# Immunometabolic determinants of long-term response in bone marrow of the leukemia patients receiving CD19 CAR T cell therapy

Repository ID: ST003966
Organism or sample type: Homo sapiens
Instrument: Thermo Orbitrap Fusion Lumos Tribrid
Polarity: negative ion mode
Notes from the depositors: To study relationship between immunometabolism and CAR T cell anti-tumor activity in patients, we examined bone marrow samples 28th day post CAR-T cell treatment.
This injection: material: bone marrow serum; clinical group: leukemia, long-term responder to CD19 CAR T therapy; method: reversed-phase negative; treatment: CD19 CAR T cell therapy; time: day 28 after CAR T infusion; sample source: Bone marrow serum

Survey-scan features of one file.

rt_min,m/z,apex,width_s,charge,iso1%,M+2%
4.17,430.0771,4.8e5,6,1,43,17
4.17,294.0298,2.5e5,9,-,-,-
4.17,310.0011,2.4e5,11,-,-,-
4.17,385.9976,2.1e5,10,-,-,-
4.17,595.1543,1.7e5,4,1,53,-
4.18,308.9946,1.8e5,9,-,-,-
4.19,368.9955,3.4e5,10,-,-,-
4.56,121.0445,2.8e5,19,-,-,-
4.59,225.8975,3.7e5,92,-,-,-
4.60,197.8082,5.0e5,40,-,-,-
4.60,207.8368,4.7e5,87,-,-,-
4.60,199.8050,2.4e5,40,-,-,-
4.60,157.8631,1.6e5,91,-,-,-
4.69,116.9473,2.3e5,221,-,-,-
4.76,383.8516,1.6e5,91,-,-,-
4.81,132.8679,1.5e5,89,-,-,-
4.88,125.8732,2.1e5,90,-,-,-
4.92,278.8742,4.3e5,90,-,-,-
4.92,315.8642,3.9e5,92,-,-,-
4.92,352.8748,2.8e5,90,-,-,-
4.93,220.9240,1.9e5,92,-,-,-
4.95,114.9517,9.4e5,96,-,-,-
4.95,199.9364,6.9e5,94,-,-,-
4.95,171.9413,2.7e5,94,1,9,41
4.95,266.9238,2.0e5,91,-,-,-
4.96,204.9812,1.6e5,13,-,-,-
5.01,205.8398,5.2e5,86,-,-,-
5.01,196.9573,2.0e5,91,-,-,-
5.08,197.9404,1.0e6,94,-,-,-
5.08,195.8112,4.2e5,40,-,-,-
5.08,217.8656,2.7e5,89,-,-,-
5.08,160.9128,1.8e5,91,-,-,-
5.09,196.9413,1.1e6,94,-,-,-
5.09,248.9189,7.9e5,92,-,-,-
5.09,200.9332,7.5e5,94,-,-,-
5.09,142.9466,5.7e5,95,-,-,-
5.09,202.9133,5.1e5,92,-,-,-
5.09,215.8686,3.7e5,89,-,-,-
5.09,144.9424,3.0e5,96,-,-,-
5.09,344.8670,1.7e5,91,-,-,-
5.09,188.9077,6.4e5,91,-,-,-
5.09,154.9466,3.8e5,94,-,-,-
5.09,328.8947,2.6e5,91,-,-,-
5.09,190.9047,2.5e5,91,-,-,-
5.09,209.8338,1.6e5,86,-,-,-
5.14,121.0445,3.1e5,25,-,-,-
5.19,200.9403,1.7e5,93,-,-,-
5.19,169.9454,1.7e5,95,-,-,-
5.20,168.9463,1.8e5,94,-,-,-
5.30,309.1096,3.2e5,3,1,18,-
5.36,121.0445,3.0e5,14,-,-,-
5.38,158.0824,2.0e5,3,-,-,-
5.42,117.0557,1.9e5,5,-,-,-
5.45,121.0445,3.2e5,14,-,-,-
5.48,279.0986,4.1e5,3,-,-,-
5.49,256.9553,3.1e5,93,-,-,-
5.50,334.9116,3.1e5,91,-,-,-
5.50,756.4020,2.2e5,2,-,-,-
5.53,229.8744,2.0e5,92,-,-,-
5.56,218.1034,2.8e5,2,-,-,-
5.57,382.1006,2.7e5,3,1,14,-
5.66,160.8422,5.3e5,91,-,-,-
5.66,162.8392,5.2e5,91,-,-,-
5.66,255.8223,4.0e5,89,-,-,-
5.66,257.8193,3.8e5,89,-,-,-
5.66,121.0444,2.9e5,2,-,-,-
5.66,170.8334,2.0e5,91,-,-,-
5.66,221.8426,2.0e5,90,-,-,-
5.66,164.9274,1.7e5,94,-,-,-
5.66,219.8456,3.2e5,90,-,-,-
5.66,164.8362,1.6e5,91,-,-,-
5.67,242.9436,1.5e5,92,-,-,-
5.69,693.8023,1.9e5,2,2,74,-
5.72,224.9885,8.9e5,3,-,-,-
5.72,185.0432,7.7e5,3,1,7,-
5.72,298.9890,3.1e5,3,-,-,-
5.72,261.9781,2.8e5,3,-,-,-
5.72,247.0137,2.6e5,3,-,-,-
5.72,257.1008,1.9e5,3,-,-,-
5.72,175.0143,1.9e5,3,-,-,-
5.72,325.0411,1.5e5,2,-,-,-
5.73,199.9782,1.5e5,4,-,-,-
5.74,195.0524,1.1e6,3,-,-,-
5.75,343.1274,1.8e5,3,-,-,-
5.75,383.0726,1.8e5,3,-,-,-
5.75,492.9958,1.6e5,5,-,-,-
5.75,149.0277,2.9e5,3,-,-,-
5.76,142.0661,1.0e6,2,-,-,-
5.76,665.1815,9.6e5,2,-,-,-
5.76,501.6324,9.0e5,3,2,49,-
5.76,649.2096,8.2e5,2,-,-,-
5.76,710.1793,8.1e5,2,1,37,-
5.76,552.0948,6.5e5,2,1,30,-
5.76,489.1064,6.5e5,2,1,33,-
5.76,333.0405,6.4e5,3,1,14,-
5.76,491.1248,6.4e5,2,1,27,-
5.76,348.0049,6.2e5,3,-,-,-
5.76,583.0927,6.1e5,3,1,34,11
5.76,331.0217,6.1e5,3,1,19,9
5.76,899.2612,6.0e5,2,-,-,-
